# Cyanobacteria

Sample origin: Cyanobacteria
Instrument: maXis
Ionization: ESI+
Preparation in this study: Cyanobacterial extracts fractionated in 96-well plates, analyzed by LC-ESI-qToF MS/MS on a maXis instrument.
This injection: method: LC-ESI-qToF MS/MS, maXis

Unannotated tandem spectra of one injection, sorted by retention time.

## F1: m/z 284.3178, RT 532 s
76.0276, 57;
102.1179, 57;
149.1362, 55;
172.1697, 67;
181.1605, 64;
189.9010, 61;
210.1922, 58;
233.1632, 62;
234.9197, 60;
241.2470, 65;
248.2414, 100;
250.9428, 62;
253.2366, 58;
282.2744, 77

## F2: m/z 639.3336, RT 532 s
226.9517, 9;
284.2661, 10;
463.3283, 10;
465.2269, 29;
466.2237, 11;
503.2371, 14;
521.2567, 22;
565.2463, 100;
566.2516, 43;
580.2635, 12;
581.2698, 17;
607.2548, 13;
629.8591, 9;
637.3201, 8

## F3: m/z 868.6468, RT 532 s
158.9646, 41;
200.9969, 42;
226.9506, 100;
288.9283, 56;
321.1728, 40;
353.1380, 45;
356.2447, 44;
389.2177, 41;
424.8958, 40;
485.4215, 42;
553.2605, 39;
661.0642, 49;
735.3651, 47;
760.7751, 39

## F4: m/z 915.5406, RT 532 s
171.0296, 67;
214.1748, 58;
224.9419, 85;
226.9496, 56;
288.9183, 99;
332.1960, 59;
352.9099, 65;
367.2502, 60;
369.1938, 56;
398.2653, 68;
424.2357, 58;
429.2260, 59;
522.1826, 77;
912.6043, 100

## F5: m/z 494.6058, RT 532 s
179.1414, 64;
221.1144, 58;
226.9849, 92;
242.2899, 62;
254.1620, 59;
256.2601, 64;
285.2466, 62;
288.9168, 100;
332.8963, 69;
356.9060, 66;
362.9197, 59;
420.2735, 67;
439.3482, 59;
479.3118, 77

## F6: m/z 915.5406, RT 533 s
133.0971, 54;
179.0856, 49;
226.9504, 49;
241.2633, 49;
328.2440, 51;
418.1838, 46;
448.2270, 46;
463.1917, 45;
644.2841, 46;
657.3812, 41;
912.5881, 76;
913.4840, 42;
913.5474, 100;
913.6051, 99

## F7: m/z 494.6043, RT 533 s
50.0082, 73;
133.9824, 69;
158.9598, 84;
178.9365, 58;
220.9282, 59;
242.2828, 100;
271.3173, 54;
288.9270, 70;
313.2084, 55;
408.1852, 70;
424.9004, 72;
443.0141, 88;
453.2331, 53;
472.4623, 65

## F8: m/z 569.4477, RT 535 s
169.0965, 63;
213.1627, 48;
226.9529, 100;
239.2399, 40;
260.1387, 48;
287.1453, 47;
288.9163, 47;
298.8963, 46;
317.2126, 44;
362.9246, 49;
368.8767, 39;
370.2002, 42;
408.3700, 47;
554.3573, 48

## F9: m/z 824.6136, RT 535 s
105.0667, 66;
107.0834, 66;
247.2090, 66;
294.9409, 84;
301.2195, 100;
326.1131, 74;
362.9208, 63;
446.8923, 62;
461.2578, 84;
474.9307, 62;
498.7610, 75;
616.8084, 68;
685.8921, 66;
759.7440, 66

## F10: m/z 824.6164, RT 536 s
158.9598, 63;
201.1693, 61;
226.9520, 100;
229.1368, 60;
269.9610, 55;
297.1789, 63;
306.8824, 53;
313.2700, 62;
315.1076, 64;
395.2201, 55;
436.9953, 53;
626.9866, 54;
770.8699, 57;
778.6240, 53

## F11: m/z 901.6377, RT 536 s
226.9527, 100;
259.1711, 75;
288.9188, 45;
386.8428, 57;
412.2357, 48;
439.1111, 53;
463.7959, 45;
473.1418, 47;
500.1222, 45;
514.9017, 48;
582.1334, 48;
607.3912, 50;
628.8765, 48;
729.4370, 45

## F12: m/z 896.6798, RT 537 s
106.0850, 42;
133.0673, 43;
158.9633, 42;
168.0709, 39;
203.1063, 68;
226.9447, 65;
253.7375, 43;
257.1500, 43;
259.1686, 100;
303.1984, 39;
311.0375, 43;
616.8979, 48;
666.8642, 44;
893.5926, 45

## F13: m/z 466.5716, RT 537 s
133.0693, 96;
176.9322, 82;
259.9138, 92;
285.1691, 100;
389.3470, 84;
396.2207, 86;
405.2870, 82;
412.7683, 82;
422.8471, 80;
437.7976, 98;
443.1976, 80;
462.1551, 86;
463.5507, 100;
463.7692, 84

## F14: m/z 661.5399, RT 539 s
135.0551, 42;
184.8831, 36;
191.1310, 36;
204.1089, 41;
382.2915, 32;
393.2354, 32;
482.8766, 30;
525.1664, 38;
528.8689, 34;
563.3925, 31;
657.3792, 34;
657.4570, 54;
658.4626, 66;
659.4627, 100

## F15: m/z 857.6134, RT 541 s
173.1541, 64;
211.0957, 59;
226.9490, 100;
260.2021, 59;
267.0872, 64;
327.2342, 64;
374.2070, 68;
446.8784, 71;
492.3101, 59;
511.1318, 72;
554.6556, 63;
845.9776, 63;
854.6014, 76;
855.5819, 80

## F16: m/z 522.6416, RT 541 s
128.1503, 49;
270.2739, 48;
270.3148, 100;
288.9198, 51;
323.8164, 47;
327.3062, 54;
397.0404, 51;
423.3403, 78;
455.7684, 52;
491.8069, 53;
492.8578, 59;
509.2172, 61;
519.3297, 47;
520.5854, 58

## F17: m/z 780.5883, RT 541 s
148.9585, 51;
167.0863, 47;
244.2077, 47;
261.0695, 48;
325.2467, 49;
386.2663, 48;
423.3448, 100;
424.3396, 67;
474.4524, 51;
495.5695, 54;
538.1991, 51;
715.7516, 53;
736.3619, 68;
769.2214, 52

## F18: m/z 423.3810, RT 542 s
107.9700, 93;
184.0960, 95;
215.0831, 84;
220.9350, 80;
294.8796, 89;
313.1952, 75;
337.3020, 73;
343.2078, 76;
357.2763, 96;
360.8849, 95;
375.2228, 80;
389.3372, 87;
390.2330, 93;
397.6897, 100

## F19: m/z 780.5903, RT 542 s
200.1616, 67;
200.9507, 57;
201.1595, 55;
220.9386, 80;
332.2942, 90;
362.9177, 61;
371.1733, 79;
423.3429, 100;
529.3156, 72;
540.2814, 54;
607.3772, 57;
632.8806, 55;
655.8218, 54;
757.7278, 54

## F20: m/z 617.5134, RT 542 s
155.9699, 25;
277.1733, 24;
295.2111, 23;
306.2705, 27;
307.1487, 27;
316.2297, 25;
333.2892, 30;
541.3133, 23;
545.7623, 23;
583.3976, 23;
588.3537, 24;
613.4247, 24;
614.4425, 100;
615.4310, 78

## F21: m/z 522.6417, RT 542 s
170.1502, 39;
184.8906, 38;
198.1118, 37;
216.9197, 39;
270.3189, 100;
271.3271, 42;
283.0446, 62;
328.8045, 44;
332.3138, 50;
485.3048, 38;
489.3065, 48;
504.2569, 46;
519.3326, 89;
520.5827, 54

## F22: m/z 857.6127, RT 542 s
140.1359, 55;
183.0607, 56;
226.9509, 85;
227.1186, 54;
243.9396, 68;
259.1677, 100;
312.8735, 52;
362.9237, 59;
371.2133, 64;
371.2555, 56;
520.3217, 51;
615.4168, 52;
819.0528, 62;
832.7487, 54

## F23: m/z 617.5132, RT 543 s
226.9515, 38;
227.9552, 29;
269.0240, 24;
274.1362, 24;
277.1425, 24;
332.2837, 24;
387.2303, 27;
424.1705, 23;
460.1686, 24;
470.4356, 29;
613.4132, 27;
614.4316, 100;
614.5413, 28;
615.4391, 60

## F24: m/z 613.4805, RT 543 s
158.9632, 62;
269.0044, 70;
278.9276, 44;
301.2061, 45;
317.1883, 65;
391.0187, 47;
419.1772, 43;
431.2156, 44;
498.3165, 43;
577.2885, 48;
578.3312, 44;
611.1937, 68;
611.3915, 55;
611.4279, 100

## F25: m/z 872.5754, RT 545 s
157.0598, 9;
200.0991, 9;
301.0959, 9;
315.2600, 10;
362.9146, 8;
387.2638, 9;
417.2104, 8;
667.3981, 100;
668.4036, 75;
669.4082, 19;
825.5211, 9;
840.5316, 21;
868.6075, 8;
869.5492, 20

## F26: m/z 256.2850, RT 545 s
120.0725, 84;
140.1543, 86;
161.1358, 73;
162.9799, 90;
168.1725, 84;
197.0176, 100;
224.8624, 82;
233.0549, 71;
233.2767, 69;
234.1772, 88;
237.1923, 71

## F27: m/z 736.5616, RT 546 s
121.1021, 64;
185.1369, 61;
193.1881, 67;
244.9818, 65;
285.2483, 100;
400.8069, 64;
407.9293, 64;
430.9031, 72;
481.2540, 65;
522.6027, 62;
529.8330, 90;
604.8835, 70;
649.7817, 71;
701.5004, 65

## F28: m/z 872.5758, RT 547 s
142.1643, 10;
162.0545, 12;
203.0917, 9;
226.9476, 10;
264.9250, 10;
294.9414, 10;
320.8751, 9;
585.8705, 10;
667.2758, 10;
667.3992, 100;
668.4108, 29;
734.8106, 10;
842.6026, 10;
869.6639, 9

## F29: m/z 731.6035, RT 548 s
200.1650, 100;
226.9458, 35;
265.1095, 21;
277.2162, 24;
289.9049, 25;
339.0692, 21;
369.1605, 22;
420.9117, 23;
519.3005, 30;
551.2892, 21;
612.5123, 22;
712.4308, 23;
728.4296, 21;
729.5163, 21

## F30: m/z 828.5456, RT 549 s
67.0898, 7;
226.9555, 7;
240.0976, 9;
345.2934, 7;
362.9173, 8;
393.2178, 7;
479.2432, 7;
560.8754, 7;
622.8331, 8;
623.3755, 100;
624.3777, 60;
625.3947, 11;
655.3451, 7;
656.3532, 7

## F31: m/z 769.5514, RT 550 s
167.0650, 49;
171.0753, 57;
226.9519, 93;
255.1181, 58;
299.1557, 63;
332.2046, 68;
362.9248, 57;
403.2362, 57;
430.9109, 64;
498.8992, 100;
622.6345, 50;
629.1709, 57;
634.8704, 56;
755.3900, 51

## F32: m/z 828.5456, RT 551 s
162.0442, 7;
197.0739, 7;
226.9494, 17;
422.9103, 7;
487.3801, 7;
519.3247, 9;
623.3761, 100;
624.3788, 20;
625.3825, 12;
692.8256, 10;
760.9899, 8;
787.5162, 6;
824.5389, 7;
826.6495, 7

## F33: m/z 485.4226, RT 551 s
158.9636, 74;
241.3017, 100;
292.1827, 100;
331.7805, 75;
346.2777, 58;
348.9898, 59;
402.7410, 55;
414.3929, 71;
429.3222, 59;
433.0948, 59;
441.2912, 54;
465.5424, 64;
483.3907, 67;
483.8108, 62

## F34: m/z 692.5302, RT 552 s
127.0416, 23;
164.9214, 25;
226.9491, 39;
288.1353, 23;
356.8658, 24;
385.2349, 100;
385.2834, 25;
386.2326, 26;
420.7968, 23;
502.1804, 29;
560.3237, 26;
612.4476, 23;
643.4254, 23;
689.4872, 23

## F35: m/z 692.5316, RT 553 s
179.0708, 24;
201.1732, 26;
288.9262, 39;
326.2003, 25;
332.2898, 24;
357.2391, 26;
385.2308, 100;
486.8657, 25;
519.3293, 32;
525.1750, 25;
560.8651, 34;
657.3145, 31;
675.4984, 25;
689.4664, 28

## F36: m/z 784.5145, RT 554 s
172.1074, 8;
226.9468, 6;
301.1895, 6;
332.1935, 6;
362.9246, 10;
459.2435, 6;
492.2966, 6;
579.3484, 100;
580.3507, 33;
581.3539, 18;
611.3231, 8;
614.8284, 6;
733.6555, 5;
781.4954, 6

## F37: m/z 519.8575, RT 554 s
223.1443, 78;
226.1266, 72;
226.9473, 72;
268.3003, 75;
270.3147, 75;
329.1071, 73;
333.6640, 100;
370.3616, 82;
375.2028, 70;
415.2759, 88;
424.7164, 77;
451.2235, 73;
472.2940, 90;
517.3723, 80

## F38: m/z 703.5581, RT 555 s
90.9752, 31;
158.9658, 56;
180.0309, 34;
226.9515, 85;
230.8552, 28;
233.2742, 31;
309.1920, 31;
362.9329, 29;
369.1610, 32;
419.1784, 28;
430.9139, 100;
471.3567, 29;
542.0911, 29;
701.4776, 71

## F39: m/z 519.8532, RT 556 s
217.1453, 50;
247.2293, 47;
251.0548, 55;
292.7408, 45;
317.2070, 50;
408.2266, 62;
416.1772, 64;
441.2871, 49;
461.7207, 61;
479.2724, 100;
494.3281, 49;
501.7486, 47;
517.2168, 51;
517.3923, 72

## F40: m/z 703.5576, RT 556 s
226.9535, 54;
335.1966, 18;
356.3442, 19;
362.9220, 46;
385.2334, 20;
430.9107, 100;
466.5345, 26;
498.9012, 33;
553.1506, 20;
557.7466, 22;
566.8923, 40;
674.1144, 20;
700.9225, 20;
701.0790, 19

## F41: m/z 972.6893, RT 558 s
158.9597, 40;
216.1398, 33;
217.1446, 35;
226.9499, 100;
320.8074, 27;
362.9273, 47;
757.4828, 25;
783.4769, 32;
784.5072, 38;
839.8383, 33;
947.5311, 26;
968.6501, 29;
970.6390, 25;
970.6821, 34

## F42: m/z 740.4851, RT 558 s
97.1031, 8;
215.0744, 8;
226.9528, 20;
228.1494, 7;
246.1637, 8;
343.2226, 10;
385.2490, 8;
475.3006, 12;
535.3239, 100;
536.3260, 38;
567.2969, 15;
708.9673, 8;
736.4921, 11;
737.4946, 13

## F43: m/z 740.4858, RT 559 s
226.9505, 6;
286.2438, 5;
385.2356, 4;
408.2707, 5;
475.3156, 5;
535.3214, 100;
536.3268, 33;
537.3373, 5;
559.4351, 4;
567.2997, 10;
709.4583, 7;
736.4970, 6;
737.4935, 5;
738.4986, 4

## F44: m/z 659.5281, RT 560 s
109.0249, 49;
173.1312, 45;
226.9491, 100;
230.9247, 49;
242.9241, 45;
320.8571, 47;
381.1198, 49;
419.3250, 67;
564.3068, 54;
566.7154, 48;
580.9109, 52;
605.4754, 52;
611.9214, 52;
634.2424, 52

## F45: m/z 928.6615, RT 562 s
111.1188, 25;
216.1427, 100;
217.1489, 20;
226.9508, 37;
652.9248, 21;
660.8041, 25;
713.4334, 29;
714.4377, 24;
714.4822, 26;
739.4699, 37;
740.4661, 22;
772.7711, 21;
924.6261, 46;
927.0212, 23

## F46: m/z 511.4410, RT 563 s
121.0998, 37;
135.0684, 35;
158.9666, 36;
163.1302, 42;
185.1286, 52;
202.9384, 42;
288.9243, 38;
306.8968, 39;
308.8848, 36;
349.2463, 37;
401.1612, 34;
475.7967, 46;
508.5891, 100;
509.5787, 80

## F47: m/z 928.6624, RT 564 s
216.1410, 67;
218.1365, 57;
226.9526, 100;
349.2013, 35;
439.1530, 44;
480.5659, 35;
522.6199, 33;
629.3500, 33;
669.0954, 41;
713.4482, 87;
739.4630, 69;
741.4642, 42;
925.5545, 34;
925.6420, 39

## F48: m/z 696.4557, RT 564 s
199.0945, 12;
226.9497, 10;
419.1330, 8;
488.1617, 7;
491.2985, 100;
492.3006, 55;
492.8910, 7;
493.3044, 17;
523.2757, 10;
664.4374, 9;
664.9374, 11;
692.4675, 7;
693.4615, 7;
694.4800, 8

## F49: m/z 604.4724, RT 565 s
132.0762, 79;
196.1006, 78;
201.1674, 100;
250.0054, 74;
293.2034, 86;
362.9432, 85;
376.1165, 86;
379.1520, 78;
385.8965, 100;
440.1373, 90;
463.1574, 79;
601.4781, 88;
602.1785, 83;
602.3854, 74

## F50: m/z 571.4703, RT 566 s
158.9583, 80;
200.9501, 84;
235.1282, 82;
252.9084, 98;
263.1285, 76;
263.2363, 78;
312.3308, 80;
355.2622, 92;
371.1662, 78;
418.1759, 96;
476.5411, 80;
497.2468, 88;
569.2134, 100;
569.7167, 90

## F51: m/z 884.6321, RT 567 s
216.1404, 100;
217.1442, 43;
218.1331, 55;
275.9449, 36;
362.9165, 40;
400.2564, 28;
431.9353, 31;
447.8945, 28;
461.8268, 34;
522.5878, 38;
669.4175, 56;
695.4305, 45;
799.2852, 36;
880.5986, 35

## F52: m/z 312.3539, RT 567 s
128.1091, 52;
133.0982, 51;
148.8265, 62;
149.1350, 49;
184.9714, 47;
243.9421, 48;
259.2611, 65;
275.2017, 46;
285.1200, 59;
295.2036, 58;
310.3080, 100

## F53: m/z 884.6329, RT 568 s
158.9625, 28;
216.1405, 77;
217.1453, 32;
219.1409, 20;
226.9508, 30;
522.6095, 28;
669.4216, 37;
695.4294, 100;
696.4342, 62;
880.6008, 28;
881.6061, 40;
881.9135, 20;
882.5215, 22;
882.5982, 27

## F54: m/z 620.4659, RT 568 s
175.1333, 40;
192.8176, 41;
226.9465, 60;
362.9326, 56;
385.3619, 40;
486.8839, 37;
522.5874, 38;
534.8646, 39;
556.8113, 40;
609.9295, 42;
617.4369, 73;
617.9346, 100;
618.4251, 38;
618.9241, 39

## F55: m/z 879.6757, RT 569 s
169.8517, 11;
181.9530, 14;
216.1415, 100;
217.1444, 29;
253.0672, 12;
256.2171, 12;
336.9267, 21;
355.1279, 12;
430.3628, 16;
431.3780, 12;
442.8727, 12;
669.4224, 16;
695.4344, 36;
722.7772, 12

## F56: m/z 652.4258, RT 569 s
162.1355, 14;
267.0960, 19;
273.0146, 14;
399.2107, 14;
402.1822, 41;
447.2717, 100;
448.2685, 31;
448.3107, 14;
449.1426, 15;
479.2478, 18;
520.8162, 15;
620.4127, 47;
621.4184, 15;
649.4506, 23

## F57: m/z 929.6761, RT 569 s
133.0663, 36;
226.9538, 100;
336.9400, 36;
388.8503, 34;
406.8286, 34;
522.5895, 99;
523.5988, 48;
525.2806, 35;
702.7075, 33;
713.4526, 47;
788.6614, 40;
861.2630, 34;
925.6290, 89;
926.6426, 51

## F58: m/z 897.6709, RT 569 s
128.1138, 85;
226.9498, 85;
227.8087, 83;
228.9634, 100;
418.8688, 81;
523.6172, 91;
602.8685, 81;
617.9761, 81;
651.0044, 83;
713.2702, 85;
770.8640, 91;
847.2004, 89;
847.3625, 87;
894.5683, 91

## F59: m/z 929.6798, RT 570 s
200.9562, 69;
217.1600, 70;
249.1501, 69;
302.0780, 69;
345.2307, 70;
378.9126, 70;
430.9122, 72;
607.5190, 70;
742.9344, 73;
856.6850, 87;
857.0986, 78;
925.6110, 87;
926.6246, 100;
927.5812, 96

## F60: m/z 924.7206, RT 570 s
158.9687, 34;
163.1133, 23;
193.1300, 27;
217.1365, 23;
219.1733, 22;
226.9522, 38;
277.2063, 26;
278.2276, 22;
320.8571, 25;
362.9196, 21;
453.9631, 31;
553.2766, 22;
565.9796, 23;
922.0137, 100

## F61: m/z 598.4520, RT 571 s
156.9874, 55;
158.9629, 53;
165.1208, 52;
194.9311, 53;
226.9524, 59;
255.0584, 54;
290.1515, 60;
326.2718, 53;
358.2802, 60;
548.2877, 53;
595.5412, 52;
595.9686, 59;
596.4194, 100;
596.9211, 84

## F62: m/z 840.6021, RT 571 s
216.1373, 56;
226.9488, 51;
362.9165, 29;
430.9109, 35;
498.9114, 31;
528.5726, 23;
566.8810, 29;
625.3894, 100;
625.4566, 25;
626.3978, 37;
634.8663, 26;
651.4027, 93;
652.4070, 29;
807.5232, 30

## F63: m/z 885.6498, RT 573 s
90.9769, 46;
204.9499, 58;
219.1728, 49;
226.9496, 100;
260.0947, 46;
357.1437, 61;
386.1740, 50;
390.9751, 48;
411.8682, 49;
444.8547, 52;
455.0735, 53;
602.3934, 68;
618.7219, 46;
792.7611, 53

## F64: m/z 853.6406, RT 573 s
172.1386, 73;
226.9488, 100;
259.9663, 73;
379.9118, 62;
457.3261, 65;
479.3687, 68;
490.3752, 86;
501.1815, 71;
505.0780, 68;
577.2027, 68;
583.8854, 68;
667.3511, 65;
774.1807, 88;
851.6142, 88

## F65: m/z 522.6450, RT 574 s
186.8842, 48;
226.9471, 43;
252.8739, 43;
269.2168, 48;
270.1906, 47;
270.3067, 100;
376.3829, 51;
430.9144, 46;
452.7632, 48;
454.9421, 55;
455.3242, 46;
460.7881, 45;
520.5871, 57;
520.6472, 51

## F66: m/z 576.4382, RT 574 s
260.1493, 47;
295.3130, 41;
422.2305, 49;
437.3574, 46;
441.8925, 41;
445.8123, 54;
491.2263, 46;
533.1807, 46;
554.0200, 43;
556.5239, 51;
565.8903, 46;
566.4160, 50;
573.4132, 47;
574.3945, 100

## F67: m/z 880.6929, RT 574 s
75.0033, 52;
90.9750, 43;
163.1147, 51;
177.1083, 54;
193.0909, 83;
216.1442, 100;
219.1720, 78;
249.1460, 44;
301.1789, 50;
362.9325, 47;
383.2353, 51;
695.4352, 66;
877.5291, 69;
878.6072, 51

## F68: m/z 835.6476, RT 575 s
182.9499, 20;
216.1402, 100;
226.9504, 61;
241.0819, 23;
288.9286, 27;
294.9403, 22;
359.1283, 20;
382.8419, 26;
490.8647, 20;
566.8992, 44;
625.3902, 30;
702.8624, 21;
789.4593, 26;
799.2851, 20

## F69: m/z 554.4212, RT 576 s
116.0509, 40;
172.1147, 37;
187.1531, 38;
226.9526, 100;
360.9473, 36;
385.0166, 42;
414.8287, 35;
454.4233, 36;
468.9901, 35;
490.3434, 36;
542.9136, 44;
543.8766, 37;
552.3311, 70;
552.3946, 42

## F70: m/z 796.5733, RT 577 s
216.1403, 19;
217.1440, 17;
226.9492, 8;
233.1915, 8;
522.6054, 8;
581.3625, 78;
582.3671, 32;
583.3651, 8;
607.3821, 100;
608.3793, 42;
609.3818, 15;
736.4827, 12;
793.4976, 10;
793.5530, 16

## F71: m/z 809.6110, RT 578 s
173.1401, 72;
243.9453, 86;
261.2258, 77;
261.9500, 67;
315.8896, 93;
406.7439, 65;
514.8024, 75;
582.8872, 72;
677.8381, 70;
728.5173, 78;
729.4038, 70;
805.5001, 100;
806.5157, 71;
807.5245, 84

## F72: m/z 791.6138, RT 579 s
158.9619, 8;
171.1377, 7;
172.1309, 9;
216.1402, 100;
217.1404, 10;
255.1637, 9;
281.1458, 7;
422.8935, 7;
581.3636, 19;
607.3779, 39;
758.5100, 8;
759.7052, 7;
775.5221, 9;
789.4911, 9

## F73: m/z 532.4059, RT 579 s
133.0863, 76;
205.9170, 84;
210.1186, 85;
218.0991, 76;
226.9490, 100;
232.1356, 59;
262.9267, 62;
367.9152, 66;
470.3846, 59;
496.8259, 61;
521.8606, 66;
529.8616, 62;
530.3325, 85;
530.3927, 100

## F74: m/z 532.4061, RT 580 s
166.0863, 26;
201.1054, 27;
226.9512, 38;
236.0569, 29;
259.9152, 32;
276.1666, 26;
358.2768, 27;
512.6689, 29;
521.3625, 34;
521.8746, 40;
528.3857, 24;
529.4033, 100;
529.8754, 36;
530.3916, 58

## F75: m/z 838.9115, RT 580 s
147.1201, 27;
158.9618, 40;
216.1473, 46;
219.1726, 35;
226.9515, 100;
242.9301, 28;
243.9391, 26;
430.9034, 62;
566.8826, 29;
626.3883, 31;
702.8557, 80;
767.5407, 27;
770.8575, 30;
836.5776, 39

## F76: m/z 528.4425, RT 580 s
145.0206, 69;
220.9323, 73;
242.2916, 58;
291.2375, 62;
300.8615, 87;
336.2715, 59;
381.2903, 65;
386.3699, 56;
466.3623, 61;
488.4872, 62;
496.3362, 63;
521.8605, 70;
525.6182, 100;
526.3750, 63

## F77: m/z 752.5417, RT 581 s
216.1448, 25;
312.1657, 12;
537.3433, 59;
538.3411, 33;
539.3425, 11;
544.2931, 10;
563.3555, 100;
564.3601, 45;
565.3585, 13;
691.4687, 10;
709.3864, 23;
710.3878, 18;
712.3896, 13;
749.5192, 11

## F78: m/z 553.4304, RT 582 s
174.1574, 76;
185.9524, 74;
270.3183, 66;
311.3085, 72;
396.4200, 67;
421.1478, 81;
427.3119, 83;
518.3298, 79;
520.6019, 79;
550.6288, 100;
550.8604, 76;
550.9048, 72;
551.3575, 67;
551.8720, 74

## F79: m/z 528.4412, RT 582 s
141.1692, 72;
166.0889, 60;
188.1057, 100;
214.0974, 65;
226.9478, 66;
256.9658, 76;
314.7693, 78;
324.1656, 69;
420.1846, 75;
486.2598, 65;
495.3321, 62;
497.3225, 65;
525.5991, 65;
525.7906, 62

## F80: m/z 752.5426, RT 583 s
216.1395, 22;
217.1443, 8;
218.1357, 7;
226.9466, 16;
537.3384, 100;
538.3412, 27;
563.3547, 96;
564.3580, 37;
565.3580, 12;
601.1827, 8;
692.4525, 8;
710.3793, 8;
749.4858, 7;
750.5129, 7

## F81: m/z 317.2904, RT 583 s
50.9365, 38;
85.9060, 32;
118.0658, 100;
120.0682, 40;
128.1433, 68;
149.0596, 41;
156.1393, 48;
239.1669, 32;
297.9998, 36;
298.1132, 33;
315.1010, 54;
315.2262, 74

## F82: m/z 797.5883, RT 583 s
163.1171, 47;
226.9449, 86;
320.8661, 35;
365.2440, 37;
392.0775, 41;
477.2667, 36;
581.3636, 100;
583.3813, 39;
607.3784, 80;
608.3892, 65;
611.8412, 36;
625.3372, 48;
752.8530, 36;
795.5115, 37

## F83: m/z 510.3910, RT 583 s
166.0887, 7;
188.1021, 8;
210.1125, 8;
236.1729, 8;
242.9255, 12;
294.9299, 8;
329.2294, 11;
345.1707, 7;
372.7780, 9;
474.8137, 8;
499.3559, 8;
507.1315, 7;
507.8678, 12;
508.5791, 100

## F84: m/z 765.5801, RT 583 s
90.9769, 56;
127.1110, 68;
200.1216, 83;
218.9136, 60;
226.9503, 100;
245.0839, 58;
294.9299, 60;
395.2320, 63;
410.1456, 58;
522.5926, 86;
546.6907, 64;
727.9364, 58;
762.0589, 68;
762.5012, 60

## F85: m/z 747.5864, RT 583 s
216.1407, 100;
217.1409, 27;
218.1400, 7;
329.2691, 5;
469.0773, 5;
473.1025, 5;
537.3396, 28;
563.3565, 28;
602.3102, 6;
663.3423, 6;
692.4689, 6;
723.8351, 5;
745.4677, 8;
745.5220, 6

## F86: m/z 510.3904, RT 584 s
265.1705, 8;
286.2769, 8;
298.1751, 8;
306.8949, 9;
373.2086, 14;
413.2635, 15;
471.4379, 9;
499.3528, 14;
499.8596, 15;
507.3018, 9;
507.8241, 9;
507.8571, 17;
508.3671, 8;
508.5811, 100

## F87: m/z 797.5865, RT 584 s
105.0658, 47;
175.0935, 58;
226.9485, 100;
375.1987, 47;
410.4763, 92;
465.2068, 48;
485.3474, 78;
486.2377, 58;
581.3630, 82;
582.3712, 64;
607.3734, 49;
625.3273, 66;
626.3392, 49;
795.4193, 49

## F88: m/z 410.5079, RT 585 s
113.0568, 82;
158.9608, 72;
187.0257, 62;
277.1759, 58;
301.1375, 54;
315.1718, 58;
323.2195, 100;
347.1182, 49;
347.2813, 76;
349.0933, 63;
352.2831, 55;
371.1624, 46;
381.2278, 52;
408.2780, 62

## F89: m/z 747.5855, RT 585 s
156.1385, 21;
158.9622, 20;
211.0829, 24;
216.1419, 100;
423.0732, 29;
533.3506, 23;
556.8807, 20;
563.3569, 64;
563.4742, 20;
600.3202, 21;
665.5836, 20;
676.9157, 20;
702.8644, 20;
709.3884, 22

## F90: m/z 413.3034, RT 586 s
134.1080, 25;
162.9420, 23;
176.9707, 24;
215.2579, 30;
218.7579, 21;
235.1254, 26;
252.9213, 23;
311.8495, 24;
323.2135, 21;
359.2540, 25;
392.1844, 22;
410.4714, 100;
411.2986, 21;
411.4780, 75

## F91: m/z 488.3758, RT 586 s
158.9601, 65;
218.9227, 60;
219.0706, 60;
219.1524, 64;
235.1376, 56;
249.1475, 53;
277.1794, 65;
316.7885, 51;
351.6897, 61;
359.2531, 53;
439.8456, 57;
477.3281, 55;
485.7950, 73;
486.5029, 100
